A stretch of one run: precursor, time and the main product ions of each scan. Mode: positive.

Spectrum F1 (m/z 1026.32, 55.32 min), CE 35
mass/charge,intensity
1007.89,48
979.58,37
967.68,34
951.73,57
943.73,51
938.75,39
858.60,50
729.72,34
712.59,59
707.66,41
706.62,73
442.96,35
429.01,100
341.07,81

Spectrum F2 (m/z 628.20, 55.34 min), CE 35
mass/charge,intensity
610.36,9
609.38,9
598.56,4
592.61,16
582.58,5
566.49,28
565.55,100
445.00,9
371.13,39
370.52,4
355.21,20
266.93,5
223.17,14
207.18,6

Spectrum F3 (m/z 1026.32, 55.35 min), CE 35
mass/charge,intensity
1008.86,77
1007.94,71
988.00,55
967.18,58
965.82,41
962.32,71
714.47,50
713.56,85
712.45,84
705.59,51
429.13,100
355.15,57
341.14,42
325.15,56

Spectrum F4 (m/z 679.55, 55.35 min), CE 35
mass/charge,intensity
661.64,100
660.76,80
633.31,32
619.44,21
616.61,86
615.58,71
605.58,25
409.44,33
408.35,33
407.44,38
351.42,23
350.30,44
349.38,43
348.45,33

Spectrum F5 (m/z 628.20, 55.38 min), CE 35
mass/charge,intensity
610.96,11
610.13,13
609.24,13
598.34,6
592.73,21
566.59,27
565.43,100
445.06,18
370.97,45
355.15,22
349.47,5
267.07,7
223.17,8
206.97,7

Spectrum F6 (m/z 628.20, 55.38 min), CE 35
mass/charge,intensity
611.41,47
610.59,28
593.77,22
583.32,17
571.46,13
566.43,100
529.51,10
517.32,11
499.24,11
476.71,14
446.13,28
372.20,40
371.24,12
267.25,12

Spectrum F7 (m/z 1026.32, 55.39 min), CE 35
mass/charge,intensity
1008.70,34
1007.72,67
981.03,54
979.95,40
967.77,43
965.94,52
964.82,37
910.18,41
707.97,35
651.29,35
503.00,55
444.49,32
428.98,100
355.11,45

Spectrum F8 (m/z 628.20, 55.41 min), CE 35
mass/charge,intensity
610.53,11
609.50,22
592.97,21
592.36,7
566.43,36
565.48,100
445.09,25
429.06,6
371.16,67
355.28,27
266.99,9
240.67,6
223.16,16
207.12,8

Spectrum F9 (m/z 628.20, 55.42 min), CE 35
mass/charge,intensity
611.09,63
610.08,24
593.79,33
583.51,13
571.72,11
566.52,100
565.37,13
372.06,35
371.25,33
356.28,16
351.34,11
349.37,15
267.14,15
223.01,12

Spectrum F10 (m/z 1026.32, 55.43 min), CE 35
mass/charge,intensity
1008.06,100
980.60,44
979.56,32
965.80,33
962.50,65
938.58,27
882.83,29
728.64,44
715.61,27
711.63,34
700.38,41
685.57,43
503.05,60
429.04,49

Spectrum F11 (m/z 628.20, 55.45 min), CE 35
mass/charge,intensity
610.52,18
609.53,14
592.92,18
592.22,5
582.32,5
566.55,29
565.51,100
563.95,6
445.10,21
428.91,5
371.09,52
355.17,24
223.10,15
191.12,5

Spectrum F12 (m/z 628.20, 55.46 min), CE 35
mass/charge,intensity
611.37,65
610.55,36
593.90,15
593.24,17
568.56,15
566.44,100
565.30,24
446.09,29
445.11,14
439.39,13
372.23,34
371.20,37
356.08,27
223.15,15

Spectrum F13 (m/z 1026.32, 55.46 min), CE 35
mass/charge,intensity
1008.70,69
965.74,100
962.73,72
858.59,65
769.71,81
732.72,88
729.67,55
728.50,67
714.00,92
710.69,93
701.98,49
698.80,52
685.84,59
429.14,56

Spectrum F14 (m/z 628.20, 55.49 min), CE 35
mass/charge,intensity
610.37,21
609.42,14
592.56,10
582.06,6
567.78,6
566.58,31
565.55,100
564.89,8
444.91,19
371.12,37
355.06,24
349.35,6
223.11,15
207.14,7

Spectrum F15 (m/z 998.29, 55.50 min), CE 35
mass/charge,intensity
830.78,9
829.68,9
713.58,42
712.65,92
711.54,100
710.56,33
705.50,10
704.58,20
703.63,34
702.59,26
701.55,10
545.45,8
544.41,9
536.55,8

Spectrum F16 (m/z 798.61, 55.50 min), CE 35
mass/charge,intensity
781.14,63
780.13,87
740.84,64
735.37,66
726.70,44
699.36,47
661.29,41
636.75,62
619.41,91
611.52,68
529.51,100
520.47,41
519.58,68
483.14,44

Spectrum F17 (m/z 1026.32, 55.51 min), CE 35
mass/charge,intensity
1007.74,68
979.67,66
963.91,30
962.72,100
950.67,33
759.79,29
732.46,48
731.17,45
730.39,37
713.36,39
705.52,33
589.52,36
502.91,77
429.08,54

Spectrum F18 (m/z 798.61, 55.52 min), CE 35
mass/charge,intensity
781.45,2
779.86,3
778.62,2
763.39,5
752.80,1
751.57,2
736.59,1
716.48,2
619.31,100
601.52,23
341.35,17
335.39,17
317.41,2
261.29,2

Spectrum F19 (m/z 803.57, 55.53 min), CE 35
mass/charge,intensity
785.45,1
525.42,38
520.41,4
519.39,100

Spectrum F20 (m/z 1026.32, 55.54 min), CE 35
mass/charge,intensity
1007.33,100
980.66,81
979.83,91
962.62,56
831.11,39
730.75,43
716.21,58
714.56,42
712.61,41
711.51,56
703.79,42
502.99,39
371.11,91
355.05,69

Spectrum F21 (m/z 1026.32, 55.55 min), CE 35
mass/charge,intensity
981.95,99
980.84,83
968.86,92
966.43,83
963.40,61
941.74,84
939.70,62
733.45,48
703.19,88
688.69,53
682.58,60
503.92,75
502.85,59
430.02,100

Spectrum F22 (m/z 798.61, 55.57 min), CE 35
mass/charge,intensity
781.53,4
780.46,2
779.58,1
763.43,5
762.51,1
733.07,2
619.39,100
618.75,10
601.49,28
341.39,21
335.38,20
317.33,1
261.28,4
243.29,2

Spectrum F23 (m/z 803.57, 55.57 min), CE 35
mass/charge,intensity
785.64,2
526.44,1
525.43,36
520.45,3
519.42,100

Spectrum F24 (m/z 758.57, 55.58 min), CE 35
mass/charge,intensity
740.90,12
739.73,10
600.58,17
502.99,46
428.98,31
415.22,13
355.15,6
341.21,25
325.20,8
298.92,11
281.20,100
267.14,7
265.09,8
249.20,9

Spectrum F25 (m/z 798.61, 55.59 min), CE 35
mass/charge,intensity
781.47,100
739.83,18
736.60,20
725.14,13
717.79,12
714.72,13
651.77,17
650.60,12
553.45,14
543.30,14
521.37,29
517.77,15
481.55,12
381.14,12

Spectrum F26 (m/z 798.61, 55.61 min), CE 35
mass/charge,intensity
781.47,2
780.62,2
779.67,1
778.26,1
763.41,5
619.30,100
601.61,25
497.23,1
341.39,19
335.42,16
334.80,1
261.26,3

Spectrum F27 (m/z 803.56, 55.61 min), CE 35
mass/charge,intensity
525.44,36
520.36,2
519.38,100

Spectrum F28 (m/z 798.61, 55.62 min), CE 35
mass/charge,intensity
781.62,100
763.71,20
754.61,22
742.10,20
740.81,25
739.61,19
725.62,25
718.88,21
653.57,60
627.47,25
511.63,23
377.76,20
335.41,20
253.20,19

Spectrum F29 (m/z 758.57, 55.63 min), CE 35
mass/charge,intensity
739.66,5
695.58,5
600.60,12
502.97,46
429.08,26
415.08,8
355.20,7
341.06,26
324.99,5
298.75,11
281.24,100
267.19,7
265.14,12
249.05,10

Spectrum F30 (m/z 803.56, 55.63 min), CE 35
mass/charge,intensity
745.52,9
744.92,1
621.61,3
526.44,22
525.46,40
520.39,73
519.41,100

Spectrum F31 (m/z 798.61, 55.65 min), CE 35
mass/charge,intensity
781.35,2
780.66,1
763.33,5
752.68,1
739.88,1
620.34,2
619.32,100
602.51,1
601.47,23
341.37,18
335.28,17
261.32,3

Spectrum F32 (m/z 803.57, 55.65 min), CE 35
mass/charge,intensity
526.49,1
525.39,37
520.29,2
519.40,100

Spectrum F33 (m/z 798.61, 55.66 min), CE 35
mass/charge,intensity
782.83,46
781.90,79
781.26,99
753.80,29
741.69,100
739.74,49
738.53,35
736.67,66
734.31,31
699.65,52
551.47,27
521.40,30
493.31,36
480.26,39

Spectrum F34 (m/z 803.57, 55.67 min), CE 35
mass/charge,intensity
745.59,8
744.89,3
741.46,1
642.70,1
621.67,2
526.46,24
525.48,37
520.41,75
519.44,100

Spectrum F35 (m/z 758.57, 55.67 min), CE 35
mass/charge,intensity
740.65,6
600.57,18
599.94,5
502.89,48
429.13,27
415.18,9
358.70,5
355.09,13
341.20,19
325.10,7
298.93,7
281.13,100
265.04,11
249.16,9

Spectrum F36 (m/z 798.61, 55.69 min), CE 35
mass/charge,intensity
781.44,1
779.42,2
763.59,4
733.40,1
619.31,100
601.50,24
497.39,1
341.44,21
335.31,18
317.31,2
261.33,3
243.23,1

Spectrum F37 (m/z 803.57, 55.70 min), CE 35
mass/charge,intensity
525.45,36
520.39,1
519.38,100

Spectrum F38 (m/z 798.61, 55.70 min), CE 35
mass/charge,intensity
781.61,56
755.56,41
753.39,56
741.54,100
740.48,43
739.53,42
736.45,35
712.79,44
627.38,38
620.40,30
557.69,27
544.61,21
521.33,31
519.64,47

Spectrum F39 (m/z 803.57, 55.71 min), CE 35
mass/charge,intensity
786.73,2
745.67,6
745.03,4
621.49,2
526.45,25
525.44,36
520.40,70
519.42,100

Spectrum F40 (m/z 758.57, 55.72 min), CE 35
mass/charge,intensity
740.84,10
739.89,6
601.62,7
600.50,16
502.93,53
429.01,33
415.15,12
355.15,7
341.15,17
298.90,12
283.33,7
281.17,100
267.11,6
265.24,8

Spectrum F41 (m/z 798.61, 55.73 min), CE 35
mass/charge,intensity
781.45,2
779.37,1
763.28,5
619.35,100
601.51,24
341.40,19
335.32,16
261.32,3

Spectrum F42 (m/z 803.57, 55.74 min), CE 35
mass/charge,intensity
525.44,36
520.38,2
519.35,100

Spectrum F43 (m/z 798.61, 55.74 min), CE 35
mass/charge,intensity
781.42,100
755.28,27
741.48,52
740.61,56
739.54,45
736.18,46
711.61,46
669.35,34
620.20,91
602.57,31
577.39,35
567.39,31
447.20,32
423.48,28

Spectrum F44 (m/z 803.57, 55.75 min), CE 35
mass/charge,intensity
745.43,5
526.45,14
525.45,35
520.41,38
519.41,100

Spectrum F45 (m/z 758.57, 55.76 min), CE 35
mass/charge,intensity
741.24,6
740.56,7
601.56,8
600.52,23
503.07,40
429.08,28
415.06,10
355.17,7
341.10,21
298.77,8
281.05,100
267.01,9
265.09,8
249.03,8

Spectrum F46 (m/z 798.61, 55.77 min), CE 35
mass/charge,intensity
763.43,4
619.31,100
601.54,25
341.39,20
335.34,17
261.39,3
243.41,1

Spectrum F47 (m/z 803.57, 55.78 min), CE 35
mass/charge,intensity
525.46,37
520.40,2
519.39,100

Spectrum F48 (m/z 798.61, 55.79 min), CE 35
mass/charge,intensity
782.77,41
781.91,100
781.29,49
763.47,45
753.37,71
741.76,81
739.82,72
736.50,48
657.96,37
620.02,71
615.36,55
600.41,38
532.59,39
410.54,42

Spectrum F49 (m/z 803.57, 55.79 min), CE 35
mass/charge,intensity
745.37,5
740.95,2
621.46,2
526.46,23
525.45,39
520.38,62
519.39,100

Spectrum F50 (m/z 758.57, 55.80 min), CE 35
mass/charge,intensity
740.96,8
695.37,9
600.49,15
502.96,37
429.18,20
415.12,7
355.20,8
341.07,18
325.11,6
298.97,10
283.20,7
281.09,100
265.11,8
249.10,6

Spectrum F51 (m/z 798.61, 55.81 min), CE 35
mass/charge,intensity
781.14,1
779.56,1
763.43,4
762.71,1
619.53,100
618.91,24
601.56,30
519.38,1
497.33,1
341.43,24
335.30,22
261.35,4
243.36,1

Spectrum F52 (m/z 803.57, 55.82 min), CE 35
mass/charge,intensity
525.40,33
519.40,100

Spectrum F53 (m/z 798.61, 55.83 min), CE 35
mass/charge,intensity
781.66,100
771.57,19
755.11,20
753.95,27
741.86,46
711.59,29
671.14,19
620.10,18
543.48,17
541.37,19
521.49,24
505.70,15
424.28,15
389.37,24

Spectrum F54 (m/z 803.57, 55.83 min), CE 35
mass/charge,intensity
745.49,3
526.47,11
525.43,37
520.40,32
519.39,100

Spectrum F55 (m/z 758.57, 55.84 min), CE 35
mass/charge,intensity
740.58,10
739.48,7
694.38,9
600.64,14
503.01,45
429.20,29
415.14,14
355.11,9
341.14,18
298.73,13
283.50,7
281.17,100
265.16,15
249.04,8

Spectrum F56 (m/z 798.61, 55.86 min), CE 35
mass/charge,intensity
763.36,5
762.43,1
619.35,100
601.52,27
341.37,19
335.34,17
261.28,3
243.26,1

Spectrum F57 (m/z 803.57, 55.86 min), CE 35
mass/charge,intensity
525.43,34
520.53,2
519.41,100

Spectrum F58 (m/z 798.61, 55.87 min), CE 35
mass/charge,intensity
782.66,20
781.65,100
755.32,19
753.85,20
745.69,23
741.49,55
648.54,20
520.74,18
505.22,27
504.37,20
503.56,23
462.03,17
363.32,22
335.44,18

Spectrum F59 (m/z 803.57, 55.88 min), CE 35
mass/charge,intensity
745.50,3
526.46,14
525.50,33
520.38,36
519.42,100

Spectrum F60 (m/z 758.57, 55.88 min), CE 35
mass/charge,intensity
694.32,9
600.62,13
503.03,50
429.13,41
415.15,18
355.25,8
341.05,21
327.14,9
298.90,12
283.20,6
281.20,100
267.06,6
265.03,12
249.14,9

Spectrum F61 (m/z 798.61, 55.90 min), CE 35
mass/charge,intensity
781.53,1
780.76,2
779.63,1
763.42,4
619.32,100
601.50,25
497.45,1
341.45,21
335.34,20
261.27,3

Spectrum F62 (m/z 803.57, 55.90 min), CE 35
mass/charge,intensity
525.44,35
520.37,2
519.40,100

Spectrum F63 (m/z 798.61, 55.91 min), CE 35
mass/charge,intensity
781.56,100
780.76,48
755.79,30
754.17,26
741.03,24
739.78,54
714.26,37
648.59,29
620.55,40
601.58,24
545.48,52
543.45,41
445.38,28
437.49,44

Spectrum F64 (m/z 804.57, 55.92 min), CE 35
mass/charge,intensity
745.51,3
526.59,12
525.44,36
520.43,36
519.42,100

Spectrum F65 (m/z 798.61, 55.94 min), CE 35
mass/charge,intensity
781.15,2
763.53,3
619.31,100
601.53,22
341.36,20
335.32,17
261.24,3
243.24,1

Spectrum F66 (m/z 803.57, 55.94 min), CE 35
mass/charge,intensity
525.39,31
520.30,2
519.33,100

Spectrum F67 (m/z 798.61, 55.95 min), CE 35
mass/charge,intensity
781.50,85
753.69,100
741.75,34
739.89,38
726.06,28
718.57,28
699.71,28
620.05,53
601.35,31
571.42,46
504.58,30
501.32,26
427.55,30
281.31,35

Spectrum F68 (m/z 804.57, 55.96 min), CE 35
mass/charge,intensity
745.37,4
526.53,14
525.44,33
520.41,44
519.40,100
503.02,1

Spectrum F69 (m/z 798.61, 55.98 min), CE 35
mass/charge,intensity
781.50,2
779.75,1
763.48,4
762.84,2
619.33,100
601.55,23
341.32,18
335.33,19
261.35,3

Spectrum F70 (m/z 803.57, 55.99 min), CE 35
mass/charge,intensity
525.43,33
519.41,100

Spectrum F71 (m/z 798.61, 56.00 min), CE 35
mass/charge,intensity
781.62,95
753.55,63
741.68,51
739.65,100
736.89,56
699.62,31
607.38,41
559.35,52
545.46,50
521.57,48
487.25,28
479.37,28
364.66,29
279.44,32

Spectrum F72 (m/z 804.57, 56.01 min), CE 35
mass/charge,intensity
745.39,4
526.49,15
525.45,32
520.39,39
519.37,100

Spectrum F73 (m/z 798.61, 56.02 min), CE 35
mass/charge,intensity
781.53,1
780.59,1
778.81,1
763.39,4
619.29,100
618.00,1
601.49,24
519.41,1
341.48,22
335.41,18
261.35,3
243.27,1

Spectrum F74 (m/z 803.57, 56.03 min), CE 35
mass/charge,intensity
526.46,1
525.44,33
520.41,2
519.37,100

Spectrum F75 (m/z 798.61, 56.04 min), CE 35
mass/charge,intensity
781.82,100
768.89,36
755.42,22
748.95,24
741.73,59
739.99,20
736.70,39
699.44,38
695.14,22
643.48,21
619.53,31
463.22,26
351.32,34
295.11,23

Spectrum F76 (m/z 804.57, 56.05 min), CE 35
mass/charge,intensity
745.46,4
526.50,13
525.43,32
520.38,36
519.40,100
502.96,1

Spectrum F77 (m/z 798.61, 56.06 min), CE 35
mass/charge,intensity
781.48,1
780.72,1
763.50,3
619.36,100
601.60,23
341.39,20
335.43,16
261.27,3
243.39,1

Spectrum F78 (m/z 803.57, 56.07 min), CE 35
mass/charge,intensity
525.44,32
520.52,2
519.42,100

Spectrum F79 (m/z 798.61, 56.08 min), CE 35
mass/charge,intensity
781.55,100
780.87,46
779.43,37
739.77,54
714.22,34
711.28,32
638.88,31
620.31,35
600.63,33
577.55,27
559.75,30
535.48,28
385.32,41
365.52,31

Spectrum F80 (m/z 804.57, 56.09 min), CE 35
mass/charge,intensity
745.55,4
744.88,1
526.52,11
525.47,33
520.46,36
519.46,100

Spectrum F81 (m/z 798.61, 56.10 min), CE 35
mass/charge,intensity
781.42,1
780.55,1
779.53,1
763.34,4
619.33,100
601.52,24
341.39,20
335.35,16
261.23,3

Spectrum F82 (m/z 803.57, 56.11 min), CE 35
mass/charge,intensity
525.43,34
520.32,2
519.38,100

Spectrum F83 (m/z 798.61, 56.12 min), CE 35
mass/charge,intensity
783.97,27
781.40,100
763.63,19
739.63,54
738.67,22
697.64,18
669.57,25
658.61,21
620.38,28
547.62,18
503.44,20
437.33,18
353.31,17
323.15,24

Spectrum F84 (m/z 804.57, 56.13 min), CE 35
mass/charge,intensity
745.43,4
526.44,15
525.38,36
520.51,41
519.40,100
281.22,1

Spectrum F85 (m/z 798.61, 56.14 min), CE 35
mass/charge,intensity
781.33,2
779.67,2
763.59,4
762.70,1
619.27,100
601.53,25
519.48,1
497.19,1
341.45,19
335.34,17
261.32,3

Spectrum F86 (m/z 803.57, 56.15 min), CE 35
mass/charge,intensity
525.45,35
520.31,2
519.37,100

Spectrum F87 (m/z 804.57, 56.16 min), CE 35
mass/charge,intensity
745.42,6
621.69,1
526.43,23
525.39,33
520.36,52
519.35,100
281.27,1

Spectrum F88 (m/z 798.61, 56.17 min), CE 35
mass/charge,intensity
781.74,100
753.70,17
741.11,14
739.75,19
711.78,40
681.44,15
663.58,16
620.64,15
619.88,13
551.39,15
519.43,18
364.09,16
347.42,14
342.51,14

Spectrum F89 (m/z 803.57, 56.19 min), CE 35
mass/charge,intensity
785.64,2
784.57,1
783.44,1
745.42,5
741.52,1
740.53,1
641.63,2
640.34,5
526.47,12
525.43,40
521.54,2
520.42,29
519.40,100
502.85,1

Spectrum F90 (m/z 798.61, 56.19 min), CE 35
mass/charge,intensity
781.59,27
780.68,100
779.70,23
753.45,17
735.53,20
713.50,21
709.51,26
700.74,21
655.56,17
619.42,94
519.42,64
474.07,17
472.65,29
461.46,18

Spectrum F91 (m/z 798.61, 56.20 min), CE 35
mass/charge,intensity
781.60,100
769.16,21
741.86,22
740.82,29
739.56,45
738.06,26
736.55,35
629.68,40
620.40,30
541.73,29
517.45,39
395.47,37
333.52,22
296.59,21

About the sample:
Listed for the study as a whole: Medicago truncatula, blank sample
MS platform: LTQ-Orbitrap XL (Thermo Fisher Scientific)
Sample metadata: cultivar: Jemalong A17; treatment: 13C-labeled; tissue: shoot; organism: Medicago truncatula
Project: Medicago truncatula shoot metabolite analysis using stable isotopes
